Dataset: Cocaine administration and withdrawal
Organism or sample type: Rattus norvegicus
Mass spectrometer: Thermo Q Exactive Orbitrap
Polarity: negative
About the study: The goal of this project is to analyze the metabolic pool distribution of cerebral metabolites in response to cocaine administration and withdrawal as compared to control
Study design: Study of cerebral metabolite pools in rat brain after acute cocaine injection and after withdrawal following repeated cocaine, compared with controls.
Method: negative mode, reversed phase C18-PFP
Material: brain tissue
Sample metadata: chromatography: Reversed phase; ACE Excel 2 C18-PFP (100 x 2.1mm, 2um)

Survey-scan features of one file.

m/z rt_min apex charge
863.3 5.86 3.5e4 1
284.4 5.86 2.8e4 -
978.9 5.86 2.8e4 -
957.8 5.86 2.4e4 -
631.7 5.86 2.1e4 -
783.6 5.86 2.1e4 1
670.7 5.86 1.9e4 -
637.1 5.86 1.6e4 -
826.6 5.86 1.6e4 -
967.1 5.86 8.6e3 1
734.5 5.86 7.4e3 -
158.4 5.86 6.6e3 -
841.3 5.86 6.1e3 -
704.3 5.86 5.5e3 -
400.9 5.87 3.8e4 -
908.5 5.87 2.5e4 -
282.4 5.87 2.3e4 -
922.5 5.87 1.7e4 -
937.2 5.87 1.2e4 -
882.1 5.87 1.1e4 -
997.3 5.87 1.1e4 -
940.3 5.87 1.0e4 -
999.6 5.87 9.0e3 -
374.7 5.87 8.2e3 -
707.4 5.87 7.5e3 -
789.6 5.87 2.1e4 1
955.7 5.87 1.9e4 -
806.4 5.87 1.8e4 -
923.3 5.87 1.7e4 -
986.1 5.87 1.3e4 -
393.6 5.87 1.1e4 -
881.2 5.87 1.0e4 -
984.1 5.87 9.1e3 -
788.9 5.87 8.1e3 -
557.5 5.87 7.7e3 -
643.4 5.87 7.2e3 -
814.7 5.87 6.7e3 -
623.7 5.87 6.5e3 -
967.5 5.88 2.1e4 -
688.7 5.88 1.9e4 -
906.4 5.88 1.2e4 -
945.0 5.88 1.1e4 -
481.3 5.88 1.0e4 -
452.5 5.88 6.9e3 -
713.5 5.88 6.4e3 -
762.7 5.88 6.3e3 -
219.2 5.88 6.0e3 -
916.1 5.89 3.5e4 -
596.2 5.89 2.7e4 -
882.4 5.89 1.5e4 -
637.7 5.89 1.2e4 -
369.3 5.89 9.5e3 -
919.8 5.89 9.1e3 -
954.0 5.89 8.2e3 -
947.1 5.89 7.3e3 -
399.1 5.89 7.3e3 -
705.8 5.89 6.2e3 -
797.6 5.89 5.5e3 -
368.4 5.90 2.3e4 -
582.2 5.90 1.7e4 -
774.6 5.90 9.9e3 -
968.9 5.90 9.5e3 -
667.5 5.90 8.8e3 -
678.9 5.90 8.4e3 -
716.4 5.90 8.3e3 -
966.3 5.90 7.8e3 -
465.6 5.90 7.5e3 -
466.5 5.90 7.2e3 -
641.2 5.90 7.1e3 -
800.8 5.90 6.6e3 -
843.4 5.90 6.5e3 -
391.2 5.90 3.7e4 -
663.9 5.90 2.5e4 -
821.0 5.90 2.4e4 -
957.3 5.90 2.2e4 1
911.4 5.90 2.0e4 -
519.5 5.90 1.4e4 -
383.3 5.90 9.7e3 -
841.7 5.90 8.9e3 -
795.6 5.90 6.2e3 -
337.4 5.91 2.9e4 1
811.4 5.91 2.0e4 -
327.3 5.91 1.7e4 -
866.3 5.91 1.4e4 -
854.6 5.91 1.3e4 -
689.9 5.91 1.1e4 -
159.0 5.91 1.1e4 -
927.8 5.91 1.1e4 -
382.3 5.91 9.6e3 -
461.5 5.91 8.9e3 -
907.3 5.91 8.5e3 -
357.4 5.91 7.7e3 -
187.1 5.91 6.1e3 -
570.0 5.92 2.8e4 -
690.5 5.92 1.8e4 1
869.1 5.92 1.7e4 -
404.5 5.92 1.4e4 -
921.9 5.92 1.3e4 -
932.1 5.92 1.1e4 -
920.8 5.92 9.7e3 -
741.8 5.92 9.0e3 -
373.6 5.92 9.0e3 -
507.6 5.92 8.6e3 -
840.7 5.92 8.2e3 -
702.8 5.92 7.5e3 -
992.0 5.92 6.7e3 -
961.2 5.92 6.2e3 -
785.4 5.92 5.8e3 -
734.8 5.92 5.8e3 -
686.7 5.92 5.6e3 -
556.1 5.93 3.3e4 1
956.2 5.93 2.4e4 -
924.2 5.93 2.1e4 -
691.0 5.93 1.7e4 -
398.4 5.93 1.2e4 -
353.2 5.93 1.1e4 -
844.2 5.93 1.1e4 -
771.1 5.93 1.1e4 -
339.4 5.93 1.0e4 -
687.7 5.93 1.0e4 -
798.7 5.93 1.0e4 -
946.8 5.93 8.1e3 -
680.7 5.93 7.7e3 -
541.3 5.93 7.3e3 -
852.4 5.93 7.2e3 -
354.2 5.93 6.2e3 -
540.4 5.93 5.9e3 -
336.3 5.93 5.9e3 -
829.8 5.93 1.8e4 -
883.3 5.93 1.6e4 -
171.1 5.93 1.1e4 -
629.6 5.93 1.1e4 -
95.0 5.93 1.1e4 -
724.7 5.93 1.1e4 -
867.3 5.93 1.1e4 -
954.8 5.93 9.5e3 -
938.9 5.93 8.3e3 -
310.4 5.93 8.3e3 -
189.1 5.93 6.2e3 -
750.9 5.93 6.0e3 -
956.6 5.94 2.7e4 -
969.8 5.94 1.3e4 -
542.2 5.94 1.2e4 -
791.6 5.94 1.2e4 -
794.9 5.94 9.8e3 -
201.1 5.94 6.7e3 -
352.4 5.94 6.7e3 -
988.3 5.94 6.0e3 -
712.4 5.94 5.7e3 -
965.9 5.95 2.9e4 1
939.9 5.95 1.7e4 -
905.4 5.95 1.4e4 -
269.3 5.95 1.2e4 -
433.6 5.95 9.1e3 -
406.7 5.95 8.1e3 -
743.5 5.95 8.0e3 -
684.8 5.95 6.3e3 -
804.9 5.95 5.8e3 -
948.0 5.95 5.7e3 -
884.8 5.95 3.3e4 -
830.9 5.95 2.1e4 -
909.6 5.95 1.3e4 -
960.2 5.95 1.3e4 -
855.2 5.95 1.2e4 -
709.3 5.95 1.1e4 -
705.7 5.95 1.1e4 -
676.0 5.95 9.1e3 -
755.6 5.95 8.4e3 -
995.1 5.95 7.8e3 -
716.8 5.95 6.6e3 -
317.3 5.96 3.9e4 1
299.4 5.96 2.1e4 -
410.2 5.96 1.7e4 -
758.8 5.96 1.6e4 -
374.4 5.96 1.3e4 -
931.8 5.96 1.3e4 -
868.2 5.96 9.1e3 -
934.0 5.96 7.3e3 1
487.4 5.96 7.2e3 -
424.4 5.96 5.6e3 -
962.1 5.96 5.5e3 -
770.0 5.96 5.5e3 -
674.6 5.97 1.2e4 -
405.4 5.97 9.7e3 -
706.7 5.97 8.3e3 -
639.7 5.97 8.2e3 -
935.5 5.97 7.3e3 -
951.7 5.97 5.9e3 -
763.4 5.97 5.4e3 -
925.1 5.98 1.7e4 -
854.4 5.98 1.4e4 -
923.9 5.98 1.2e4 -
827.7 5.98 1.0e4 -
985.5 5.98 9.3e3 1
936.4 5.98 8.6e3 -
972.6 5.98 8.5e3 -
866.8 5.98 8.4e3 -
700.5 5.98 8.3e3 -
816.5 5.98 7.7e3 -
676.8 5.98 7.6e3 -
